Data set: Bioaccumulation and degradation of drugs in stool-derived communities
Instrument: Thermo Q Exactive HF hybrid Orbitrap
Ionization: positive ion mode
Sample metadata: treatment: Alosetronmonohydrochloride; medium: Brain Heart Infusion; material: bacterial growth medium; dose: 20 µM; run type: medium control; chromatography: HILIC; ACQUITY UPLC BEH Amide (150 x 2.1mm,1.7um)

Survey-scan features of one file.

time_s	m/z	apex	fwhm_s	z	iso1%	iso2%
51	197.111	2.7e6	5	-	-	-
51	285.017	1.6e6	5	-	-	-
51	143.082	7.5e5	5	-	-	-
51	192.077	6.8e5	5	-	-	-
51	255.170	6.2e5	7	-	-	-
51	172.097	1.4e6	9	-	-	-
51	326.043	1.2e6	5	-	-	-
51	466.140	1.1e6	5	-	-	-
51	480.154	1.0e6	3	1	22	-
51	252.084	4.3e5	4	-	-	-
51	477.243	1.5e6	4	1	26	-
51	398.022	1.2e6	5	-	-	-
51	509.181	1.1e6	4	1	24	-
51	280.037	8.4e5	4	-	-	-
51	254.150	8.1e5	7	-	-	-
51	305.113	6.3e5	6	-	-	-
51	337.139	6.0e5	5	-	-	-
51	223.180	5.4e5	8	-	-	-
51	241.118	4.7e5	11	-	-	-
51	285.144	4.6e5	9	-	-	-
52	579.143	3.7e5	3	-	-	-
52	212.111	1.3e6	7	-	-	-
52	152.071	1.2e6	7	-	-	-
53	136.062	4.3e6	6	1	6	-
53	99.056	3.5e6	5	-	-	-
53	323.080	2.1e6	6	-	-	-
53	252.150	1.6e6	6	1	18	-
53	328.059	1.4e6	6	1	16	-
53	268.166	1.4e6	7	1	17	-
53	245.096	1.3e6	3	-	-	-
53	209.128	1.1e6	5	-	-	-
53	74.523	1.0e6	6	-	-	-
53	266.090	9.7e5	5	-	-	-
53	177.139	9.3e5	11	-	-	-
53	105.070	7.9e5	8	-	-	-
53	74.525	6.6e5	6	-	-	-
53	284.101	5.9e5	6	-	-	-
53	481.138	5.8e5	3	-	-	-
53	257.165	1.6e6	7	-	-	-
53	455.261	1.1e6	4	-	-	-
53	113.108	6.4e5	7	-	-	-
53	239.103	3.9e5	5	-	-	-
53	467.287	3.7e5	7	-	-	-
53	524.180	1.2e6	4	1	30	-
53	141.102	8.3e5	6	-	-	-
53	274.119	6.7e5	6	-	-	-
53	127.050	6.2e5	4	-	-	-
53	369.086	5.6e5	6	-	-	-
53	171.076	4.3e5	6	-	-	-
53	224.103	4.0e5	4	-	-	-
54	170.081	1.9e6	6	1	9	-
54	470.261	1.6e6	5	1	22	-
54	244.137	1.2e6	5	-	-	-
54	233.103	8.1e5	5	-	-	-
54	491.259	6.4e5	5	-	-	-
54	539.239	5.9e5	3	-	-	-
54	469.278	5.0e5	5	-	-	-
54	179.045	3.8e5	5	-	-	-
54	148.097	3.7e5	6	-	-	-
54	61.040	3.9e6	2	-	-	-
54	114.055	3.6e6	6	-	-	-
54	243.148	3.3e6	8	-	-	-
54	338.080	2.6e6	5	1	19	-
55	183.095	3.0e6	5	-	-	-
55	131.082	2.1e6	6	-	-	-
55	379.106	7.4e5	5	-	-	-
55	538.196	5.7e5	5	-	-	-
55	539.180	4.8e5	4	-	-	-
55	215.070	9.5e5	4	-	-	-
55	333.931	4.2e5	2	-	-	-
55	153.063	3.9e5	2	-	-	-
55	216.077	3.9e5	7	-	-	-
56	261.127	3.8e6	11	1	14	24
56	238.134	1.8e6	7	-	-	-
56	210.114	1.4e6	4	-	-	-
56	201.991	1.3e6	4	-	-	-
56	249.135	1.0e6	7	-	-	-
56	238.119	9.2e5	5	-	-	-
56	199.087	8.5e5	5	-	-	-
56	328.177	7.3e5	4	-	-	-
56	266.052	5.6e5	4	-	-	-
56	144.081	5.1e5	9	-	-	-
56	193.088	5.0e5	4	-	-	-
56	487.259	4.2e5	5	-	-	-
56	389.101	4.2e5	3	-	-	-
56	209.118	3.8e5	4	-	-	-
56	204.087	4.1e6	7	-	-	-
56	282.120	1.8e6	5	1	14	-
56	342.075	8.8e5	5	-	-	-
56	245.092	7.7e5	5	-	-	-
56	168.065	5.3e5	5	-	-	-
57	116.071	3.4e6	8	1	7	-
57	60.045	2.7e6	4	-	-	-
57	283.109	7.2e5	11	-	-	-
57	337.096	4.6e5	7	-	-	-
58	226.069	1.9e6	7	-	-	-
58	158.118	1.0e6	32	-	-	-
58	192.088	7.5e5	5	-	-	-
58	200.139	5.1e5	8	-	-	-
58	175.123	5.1e5	6	-	-	-
58	516.164	4.9e5	3	-	-	-
58	205.090	4.6e5	5	-	-	-
58	280.038	3.5e5	6	-	-	-
58	204.123	3.7e6	5	1	10	-
58	294.118	2.7e6	9	1	15	-
58	182.081	2.6e6	8	1	11	-
58	202.107	9.8e5	4	-	-	-
58	285.017	8.2e5	3	-	-	-
58	483.243	5.8e5	4	-	-	-
58	326.043	5.5e5	4	-	-	-
58	164.071	5.2e5	6	-	-	-
58	493.148	4.4e5	3	-	-	-
58	315.064	1.2e6	4	-	-	-
58	244.152	1.0e6	9	-	-	-
58	171.149	9.0e5	95	-	-	-
58	129.066	7.9e5	7	-	-	-
58	258.074	6.5e5	4	-	-	-
58	265.118	5.0e5	14	-	-	-
58	162.076	4.6e5	6	-	-	-
59	515.180	8.6e5	3	-	-	-
59	223.144	6.5e5	6	-	-	-
59	141.066	3.4e5	11	-	-	-
59	483.293	6.5e5	6	-	-	-
59	146.081	5.4e5	7	-	-	-
60	190.107	2.6e6	6	1	10	-
60	265.001	9.7e5	3	-	-	-
60	369.165	3.6e5	5	-	-	-
60	197.128	3.0e6	11	1	11	-
60	169.079	2.7e6	6	-	-	-
60	280.106	2.4e6	10	-	-	-
60	433.242	2.4e6	12	-	-	-
60	154.990	2.3e6	7	-	-	-
60	140.071	2.2e6	16	-	-	-
60	257.150	2.2e6	10	1	13	-
60	357.038	2.1e6	5	-	-	-
60	287.208	1.7e6	5	-	-	-
60	300.192	1.5e6	6	1	17	-
60	209.165	1.5e6	12	-	-	-
60	505.275	1.4e6	4	1	18	-
60	85.040	1.2e6	6	-	-	-
60	205.064	1.1e6	7	-	-	-
60	151.042	1.0e6	3	-	-	-
60	231.990	1.0e6	6	-	-	-
60	414.096	9.7e5	4	1	26	-
60	456.318	8.6e5	6	-	-	-
60	269.150	8.5e5	6	-	-	-
60	249.123	8.4e5	8	-	-	-
60	154.159	8.1e5	5	-	-	-
60	133.032	8.0e5	3	-	-	-
60	60.537	7.9e5	9	-	-	-
60	174.076	7.9e5	7	-	-	-
60	455.122	6.7e5	5	-	-	-
60	378.201	6.6e5	6	-	-	-
60	107.061	6.0e5	6	-	-	-
60	485.277	5.8e5	7	-	-	-
60	60.538	5.5e5	9	-	-	-
60	164.074	5.3e5	3	-	-	-
60	270.095	5.0e5	10	-	-	-
60	100.040	4.5e5	4	-	-	-
60	144.138	4.3e5	11	-	-	-
60	374.229	4.2e5	16	-	-	-
60	268.118	4.1e5	8	-	-	-
60	306.027	3.9e5	2	-	-	-
60	313.176	3.8e5	7	-	-	-
60	311.150	3.8e5	3	-	-	-
60	309.144	3.5e5	5	-	-	-
60	356.218	3.9e6	6	1	21	-
60	213.980	3.7e6	5	1	8	-
60	60.045	3.1e6	17	-	-	-
60	129.102	2.3e6	5	-	-	-
60	398.065	1.7e6	4	1	20	-
60	200.092	1.2e6	9	-	-	-
60	224.118	1.0e6	7	-	-	-
60	386.064	9.5e5	5	-	-	-
60	163.087	8.9e5	8	-	-	-
60	107.071	8.7e5	66	-	-	-
60	373.245	7.2e5	8	-	-	-
60	345.038	6.9e5	4	-	-	-
60	371.054	6.5e5	4	-	-	-
60	165.102	5.9e5	26	-	-	-
60	273.017	5.4e5	6	-	-	-
60	449.216	4.8e5	7	-	-	-
60	291.994	4.3e5	5	-	-	-
60	87.100	3.7e5	14	-	-	-
60	236.176	3.6e5	7	-	-	-
61	413.112	8.3e5	4	-	-	-
61	173.092	6.6e5	5	-	-	-
61	470.170	4.9e5	3	-	-	-
61	233.059	4.9e5	5	-	-	-
61	291.134	4.1e5	6	-	-	-
61	265.191	8.7e5	6	1	23	-
61	144.066	6.8e5	10	-	-	-
62	352.184	1.8e6	10	1	17	-
62	331.206	1.7e6	10	1	19	-
62	375.260	4.0e5	8	-	-	-
62	253.011	3.8e5	5	-	-	-
62	298.116	1.3e6	6	1	19	-
62	259.108	1.3e6	8	-	-	-
62	372.065	3.7e5	2	-	-	-
62	277.118	1.5e6	5	-	-	-
62	223.108	5.8e5	6	-	-	-
62	434.245	4.9e5	11	-	-	-
62	277.085	3.7e5	6	-	-	-
63	184.097	1.2e6	5	-	-	-
63	188.092	7.2e5	4	-	-	-
63	217.118	7.0e5	8	-	-	-
63	154.050	4.5e5	6	-	-	-
63	299.160	4.3e5	9	-	-	-
63	197.092	3.1e6	8	1	9	-
63	146.118	2.4e6	4	1	10	-
63	449.237	1.8e6	9	-	-	-
63	139.050	1.2e6	4	-	-	-
63	236.101	9.8e5	5	-	-	-
63	345.166	9.7e5	7	-	-	-
63	212.128	8.1e5	8	-	-	-
63	289.176	8.0e5	10	-	-	-
63	228.087	6.2e5	7	-	-	-
63	465.107	5.6e5	2	-	-	-
63	222.080	5.1e5	8	-	-	-
63	522.165	3.9e5	4	-	-	-
63	127.087	3.8e5	7	-	-	-
64	245.150	2.2e6	9	1	15	-
64	128.107	9.5e5	10	-	-	-
64	274.176	6.7e5	10	-	-	-
64	183.076	3.6e5	7	-	-	-
64	215.139	4.5e6	10	1	12	7
64	205.097	4.3e5	6	-	-	-
64	197.038	4.1e5	5	-	-	-
64	289.155	3.5e5	15	-	-	-
64	440.214	1.4e6	6	1	20	-
64	450.240	3.7e5	9	-	-	-
65	322.049	4.2e6	5	1	14	5
65	453.198	3.1e6	4	1	22	-
65	507.118	1.5e6	4	1	23	-
65	363.075	9.8e5	4	-	-	-
65	229.064	7.4e5	6	-	-	-
65	281.022	4.3e5	5	-	-	-
65	163.123	3.2e6	7	1	12	-
65	249.085	1.3e6	4	-	-	-
65	268.073	5.7e5	6	-	-	-
66	541.105	6.3e5	4	-	-	-
66	283.129	5.5e5	8	-	-	-
66	281.108	3.7e5	13	-	-	-
66	356.036	7.3e5	6	-	-	-
66	199.127	4.8e5	6	-	-	-
66	229.133	3.1e6	15	-	-	-
66	186.124	2.0e6	6	1	14	-
66	158.129	6.3e5	7	-	-	-
66	509.134	5.3e5	4	-	-	-
66	455.214	3.4e5	3	-	-	-
67	261.090	3.4e6	4	-	-	-
67	438.199	2.5e6	3	1	20	-
67	214.107	7.3e5	7	-	-	-
67	240.134	5.4e5	8	-	-	-
67	473.261	5.1e5	10	-	-	-
67	279.083	4.6e5	7	-	-	-
67	198.124	3.9e6	7	-	-	-
67	247.111	3.0e6	10	1	26	8
67	152.071	1.7e6	7	-	-	-
67	309.135	1.3e6	11	-	-	-
67	138.091	9.8e5	11	-	-	-
67	460.181	8.9e5	4	-	-	-
67	492.118	8.4e5	4	-	-	-
67	243.148	6.4e5	6	-	-	-
67	250.059	5.4e5	4	-	-	-
67	537.535	4.4e5	33	1	46	-
67	472.186	4.0e5	5	-	-	-
67	368.158	4.0e5	15	-	-	-
67	190.098	3.9e5	10	-	-	-
67	648.327	3.8e5	11	-	-	-
67	371.229	3.4e5	29	-	-	-
68	234.085	4.1e6	6	-	-	-
68	324.064	1.3e6	6	-	-	-
68	253.118	8.1e5	16	-	-	-
68	105.066	7.4e5	6	-	-	-
68	232.083	6.5e5	10	-	-	-
68	258.134	6.0e5	16	-	-	-
68	198.087	5.8e5	6	-	-	-
68	312.192	4.5e5	7	-	-	-
68	243.113	4.2e5	14	-	-	-
68	264.075	3.5e5	8	-	-	-
68	526.106	7.3e5	4	-	-	-
68	213.100	7.0e5	6	-	-	-
68	230.122	5.7e5	6	-	-	-
68	311.150	4.6e5	4	-	-	-
68	248.101	1.9e6	8	-	-	-
68	116.107	8.2e5	7	-	-	-
68	84.045	6.9e5	10	-	-	-
69	176.092	1.3e6	5	-	-	-
69	179.137	1.1e6	7	-	-	-
69	193.058	1.0e6	4	-	-	-
69	158.081	4.4e6	4	1	9	-
69	166.098	3.1e6	23	-	-	-
69	153.066	2.3e6	4	1	10	-
69	307.049	1.2e6	6	-	-	-
69	423.199	8.9e5	6	1	22	-
69	181.079	8.5e5	8	-	-	-
69	404.154	5.2e5	4	-	-	-
69	235.088	4.5e5	6	-	-	-
70	125.071	3.5e6	16	-	-	-
70	312.028	1.1e6	7	1	14	-
70	129.066	8.3e5	6	-	-	-
70	494.134	6.9e5	8	-	-	-
70	271.177	6.3e5	6	-	-	-
70	487.230	5.2e5	4	-	-	-
70	72.045	4.7e5	8	-	-	-
70	553.298	3.4e5	7	-	-	-
70	136.043	5.2e5	7	-	-	-
70	117.066	4.4e5	6	-	-	-
70	213.087	7.3e5	5	-	-	-
70	251.175	6.5e5	14	-	-	-
71	267.077	3.7e6	8	1	11	6
71	477.118	7.4e5	4	1	30	-
71	303.148	3.8e5	8	-	-	-
71	215.118	2.0e6	7	1	15	-
71	100.040	1.7e6	6	-	-	-
71	156.113	1.1e6	9	-	-	-
71	283.051	1.0e6	7	-	-	-
71	233.113	8.5e5	13	-	-	-
71	61.273	6.6e5	8	-	-	-
71	509.212	4.9e5	4	-	-	-
71	61.274	4.8e5	8	-	-	-
71	445.181	4.2e5	6	-	-	-
71	281.186	3.7e5	15	-	-	-
71	227.085	3.6e5	9	-	-	-
72	328.916	3.9e5	14	-	-	-
72	282.120	4.3e6	8	1	12	-
72	260.106	1.5e6	8	1	14	-
72	263.124	1.4e6	13	-	-	-
72	250.116	8.6e5	9	-	-	-
72	247.101	4.0e5	8	-	-	-
73	278.141	5.3e5	9	-	-	-
73	138.111	3.2e6	8	-	-	-
73	214.134	7.1e5	10	-	-	-
73	207.124	6.9e5	29	-	-	-
73	278.186	4.7e5	9	-	-	-
73	210.124	3.9e5	11	-	-	-
74	111.092	4.7e6	8	-	-	-
74	298.116	4.4e6	10	1	15	-
74	211.108	1.8e6	12	-	-	-
74	139.123	1.2e6	8	-	-	-
74	376.059	5.9e5	7	-	-	-
74	177.139	5.8e5	9	-	-	-
74	231.080	5.0e5	9	-	-	-
74	321.192	1.2e6	7	-	-	-
74	206.056	6.6e5	5	-	-	-
74	73.284	5.7e5	13	-	-	-
74	95.061	3.9e5	9	-	-	-
74	69.034	3.5e5	7	-	-	-
75	199.087	1.8e6	13	-	-	-
75	314.090	9.6e5	10	1	24	-
75	239.139	8.2e5	9	-	-	-
75	302.133	7.6e5	9	1	21	-
75	295.111	6.5e5	10	-	-	-
75	222.087	6.1e5	9	-	-	-
75	327.145	3.9e5	6	-	-	-
75	223.108	3.7e5	13	-	-	-
75	73.285	3.6e5	13	-	-	-
75	156.066	3.4e5	11	-	-	-
75	311.074	9.3e5	9	-	-	-
75	69.033	4.6e5	8	-	-	-
75	573.243	4.1e5	6	-	-	-
76	301.130	4.3e6	9	-	-	-
76	60.045	2.7e6	2	-	-	-
76	260.112	5.1e5	6	-	-	-
77	120.081	2.4e6	11	-	-	-
77	231.134	1.7e6	8	-	-	-
77	127.039	1.6e6	8	-	-	-
77	271.165	7.1e5	13	-	-	-
77	239.175	6.4e5	8	-	-	-
77	169.058	2.2e6	4	-	-	-
77	230.102	1.8e6	35	-	-	-
77	446.196	1.2e6	14	1	37	-
77	242.022	4.0e5	4	-	-	-
77	284.103	3.4e5	8	-	-	-
77	72.081	1.9e6	6	-	-	-
77	259.129	6.0e5	9	-	-	-
77	146.081	4.0e5	7	-	-	-
77	235.108	3.5e5	6	-	-	-
78	342.202	4.4e6	15	-	-	-
78	166.086	4.3e6	12	1	9	-
78	241.155	2.3e6	8	-	-	-
78	195.113	1.4e6	6	1	17	-
78	144.066	6.2e5	6	-	-	-
79	60.045	2.8e6	3	-	-	-
79	227.011	4.9e5	6	-	-	-
79	344.054	4.6e5	4	-	-	-
79	140.053	3.9e5	6	-	-	-
79	228.085	3.7e5	11	-	-	-
79	216.906	3.4e5	6	-	-	-
79	132.066	1.0e6	6	-	-	-
79	170.154	3.5e5	13	-	-	-
80	74.097	4.5e6	7	-	-	-
80	90.055	2.5e6	4	-	-	-
80	124.095	2.0e6	4	-	-	-
80	181.134	1.6e6	13	1	13	-
80	223.144	1.6e6	10	1	13	-
80	316.187	1.3e6	19	-	-	-
80	343.206	8.0e5	13	-	-	-
80	184.116	7.9e5	11	-	-	-
